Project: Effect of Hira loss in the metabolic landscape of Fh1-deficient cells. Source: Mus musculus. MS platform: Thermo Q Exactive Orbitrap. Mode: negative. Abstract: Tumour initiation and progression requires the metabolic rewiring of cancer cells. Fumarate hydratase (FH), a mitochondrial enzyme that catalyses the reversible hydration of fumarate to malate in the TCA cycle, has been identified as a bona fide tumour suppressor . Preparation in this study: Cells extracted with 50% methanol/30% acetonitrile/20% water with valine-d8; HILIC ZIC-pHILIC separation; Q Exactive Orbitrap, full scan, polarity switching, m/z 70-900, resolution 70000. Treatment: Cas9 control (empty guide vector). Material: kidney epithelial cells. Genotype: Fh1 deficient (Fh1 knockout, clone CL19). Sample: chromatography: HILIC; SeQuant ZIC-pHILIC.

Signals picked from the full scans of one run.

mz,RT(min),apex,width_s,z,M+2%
142.973,7.60,4.3e5,14,-,-
170.083,7.60,3.5e5,28,-,-
145.051,7.60,3.3e5,31,-,-
70.946,7.60,2.9e5,6,-,-
87.973,7.60,2.1e5,12,-,-
167.006,7.60,1.4e5,6,-,-
144.970,7.60,1.3e5,13,-,-
154.051,7.60,1.2e5,23,-,-
199.020,7.60,1.0e5,35,-,-
127.015,7.60,8.2e4,6,-,-
160.062,7.62,9.7e5,19,1,-
146.046,7.62,8.6e5,10,-,-
142.051,7.62,7.4e5,23,-,-
102.020,7.62,6.2e5,16,-,-
144.067,7.62,5.4e5,29,1,-
115.004,7.62,4.8e5,14,-,-
165.009,7.62,2.6e5,10,-,-
169.029,7.62,2.0e5,13,-,-
144.030,7.62,2.0e5,22,-,-
135.057,7.62,1.3e5,7,-,-
167.046,7.62,1.2e5,17,-,-
170.046,7.62,9.2e4,19,-,-
126.031,7.62,6.6e4,9,-,-
88.004,7.64,7.2e5,19,-,-
152.036,7.64,4.4e5,37,-,-
197.093,7.64,4.2e5,16,-,-
140.036,7.64,3.8e5,29,-,-
206.083,7.64,3.4e5,20,-,-
218.104,7.64,2.1e5,20,-,-
137.025,7.64,1.8e5,38,-,-
143.048,7.64,1.8e5,20,-,-
112.999,7.64,1.7e5,19,-,-
223.109,7.64,8.5e4,12,-,-
171.026,7.64,8.3e4,5,-,-
121.033,7.64,7.2e4,9,-,-
75.009,7.66,8.9e5,24,-,-
87.009,7.66,8.1e5,5,-,-
139.985,7.66,4.5e5,7,-,-
206.072,7.66,3.0e5,13,-,-
132.030,7.66,2.7e5,19,-,-
267.035,7.66,1.9e5,8,-,-
287.912,7.66,1.9e5,3,-,-
243.046,7.66,1.7e5,13,-,-
252.067,7.66,1.2e5,10,-,-
151.052,7.66,1.0e5,10,-,-
131.054,7.66,8.1e4,6,-,-
361.975,7.66,7.6e4,6,-,-
71.263,7.66,6.8e4,5,-,-
232.095,7.66,6.8e4,12,-,-
202.084,7.66,6.8e4,7,-,-
475.112,7.68,3.7e5,5,-,-
137.036,7.68,2.9e5,46,-,-
457.146,7.68,2.2e5,8,-,-
74.025,7.68,1.9e5,30,-,-
173.082,7.68,1.8e5,22,-,-
474.115,7.68,1.2e5,5,-,-
279.049,7.68,9.9e4,13,-,-
203.057,7.68,9.1e4,6,-,-
134.865,7.69,8.3e5,12,-,-
152.872,7.69,3.0e5,7,-,-
110.025,7.69,2.7e5,84,-,-
111.020,7.69,2.7e5,14,-,-
154.869,7.69,2.4e5,6,-,-
172.830,7.69,2.3e5,20,-,-
311.114,7.69,2.1e5,55,-,-
295.027,7.69,1.5e5,6,-,-
123.020,7.69,1.1e5,37,-,-
290.089,7.69,1.0e5,9,-,-
418.185,7.69,8.7e4,6,-,-
185.119,7.69,7.8e4,51,-,-
136.892,7.71,8.8e5,5,-,-
154.037,7.71,7.1e5,33,-,-
139.052,7.71,4.4e5,39,-,-
73.029,7.71,4.3e5,9,-,-
85.029,7.71,3.2e5,14,-,-
135.895,7.71,3.1e5,7,-,-
178.844,7.71,2.4e5,26,-,-
195.811,7.71,1.7e5,6,-,-
92.786,7.71,1.5e5,10,-,-
247.041,7.71,1.1e5,24,-,-
137.892,7.71,1.0e5,6,-,-
327.109,7.71,1.0e5,7,-,-
191.057,7.71,1.0e5,16,-,-
103.040,7.71,1.0e5,65,-,-
182.046,7.71,8.8e4,9,-,-
127.026,7.71,8.7e4,14,-,-
260.130,7.71,8.4e4,10,-,-
217.131,7.71,7.0e4,7,-,-
241.218,7.71,6.8e4,15,-,-
108.046,7.71,6.8e4,20,-,-
167.837,7.73,9.4e5,8,-,-
260.998,7.73,6.6e5,23,-,-
171.832,7.73,5.4e5,9,-,-
176.844,7.73,3.5e5,19,-,-
180.841,7.73,2.0e5,21,-,-
197.808,7.73,1.9e5,7,-,-
78.919,7.73,1.8e5,7,-,-
173.829,7.73,1.6e5,7,-,-
148.044,7.73,1.6e5,27,-,-
178.840,7.73,1.4e5,13,-,-
100.041,7.73,1.4e5,43,-,-
239.031,7.73,1.3e5,5,-,-
71.014,7.73,1.3e5,8,-,-
224.013,7.73,9.2e4,12,-,-
141.067,7.73,8.3e4,58,-,-
355.106,7.73,7.0e4,5,-,-
170.834,7.75,4.0e5,24,-,-
392.161,7.75,4.0e5,13,1,-
199.171,7.75,2.9e5,549,-,-
135.971,7.75,2.3e5,92,-,-
163.062,7.75,2.0e5,71,-,-
321.087,7.75,9.2e4,23,-,-
131.072,7.75,7.5e4,24,-,-
284.268,7.75,7.1e4,48,-,-
149.025,7.75,7.0e4,7,-,-
449.115,7.75,6.9e4,6,-,-
436.166,7.75,6.8e4,13,-,-
164.072,7.77,3.2e5,78,-,-
168.837,7.77,2.8e5,20,-,-
146.025,7.77,2.6e5,544,-,-
221.183,7.77,2.1e5,125,-,-
420.189,7.77,1.1e5,23,-,-
503.208,7.77,7.2e4,40,-,-
138.988,7.77,6.7e4,12,-,-
138.020,7.79,8.6e5,122,1,-
262.996,7.79,7.7e5,20,-,-
248.974,7.79,6.4e5,314,-,-
325.095,7.79,6.2e5,10,1,-
73.029,7.79,4.8e5,7,-,-
203.054,7.79,2.3e5,10,-,-
181.064,7.79,1.8e5,13,-,-
175.073,7.79,1.3e5,16,-,-
181.064,7.79,1.0e5,15,-,-
262.002,7.79,7.1e4,13,-,-
280.998,7.79,7.1e4,10,-,-
82.030,7.79,6.7e4,49,-,-
300.131,7.81,1.5e5,21,-,-
324.099,7.81,1.5e5,13,-,-
352.182,7.81,1.1e5,19,-,-
441.001,7.81,1.0e5,24,-,-
149.097,7.81,9.6e4,56,-,-
259.131,7.81,7.2e4,12,-,-
244.068,7.83,4.3e5,20,-,-
211.002,7.83,3.8e5,9,-,-
362.027,7.83,1.7e5,35,-,-
399.133,7.83,1.4e5,20,-,-
223.029,7.83,1.1e5,52,-,-
167.054,7.83,1.1e5,13,-,-
99.022,7.83,7.9e4,50,-,-
181.029,7.85,5.1e5,15,-,-
116.929,7.85,2.4e5,65,-,-
310.115,7.85,1.6e5,22,-,-
227.202,7.85,1.4e5,66,-,-
166.061,7.85,1.0e5,13,-,-
199.134,7.85,7.8e4,55,-,-
363.024,7.87,6.4e5,37,1,8
351.178,7.87,5.2e5,22,-,-
125.900,7.87,2.0e5,10,-,-
261.114,7.87,7.3e4,44,-,-
319.071,7.87,7.0e4,14,-,-
73.029,7.89,4.4e5,48,-,-
346.118,7.91,1.2e5,10,-,-
355.173,7.91,9.6e4,13,-,-
92.025,7.91,6.8e4,51,-,-
173.093,7.93,4.8e5,13,-,-
164.039,7.93,1.4e5,12,-,-
125.900,7.95,2.0e5,9,-,-
205.072,7.95,1.5e5,24,-,-
102.038,7.95,9.4e4,63,-,-
219.187,7.95,8.8e4,14,-,-
166.045,7.95,7.1e4,56,-,-
335.050,7.97,1.6e5,7,-,-
328.156,7.97,1.1e5,72,-,-
166.062,7.97,1.1e5,47,-,-
421.170,7.99,8.1e4,24,-,-
154.948,8.00,2.5e5,20,-,-
232.925,8.00,2.0e5,23,-,-
161.057,8.00,1.5e5,18,-,-
166.041,8.00,6.7e4,72,-,-
377.143,8.02,3.2e5,47,-,-
194.906,8.02,2.2e5,43,-,-
355.098,8.02,1.4e5,27,-,-
233.078,8.02,1.3e5,11,-,-
302.001,8.02,8.5e4,18,-,-
632.258,8.02,7.8e4,38,-,-
312.973,8.02,7.5e4,30,-,-
313.932,8.02,7.4e4,19,-,-
254.883,8.04,1.5e5,20,-,-
444.200,8.04,8.4e4,23,-,-
411.091,8.04,8.3e4,19,-,-
165.041,8.06,6.6e5,124,-,-
343.064,8.06,2.5e5,19,-,-
235.954,8.06,1.8e5,20,-,-
252.885,8.06,1.4e5,22,-,-
174.955,8.06,9.2e4,19,-,-
206.047,8.08,2.6e5,36,-,-
79.956,8.08,1.4e5,57,-,-
83.025,8.08,1.1e5,8,-,-
250.037,8.10,1.1e5,30,-,-
173.958,8.12,1.6e5,24,-,-
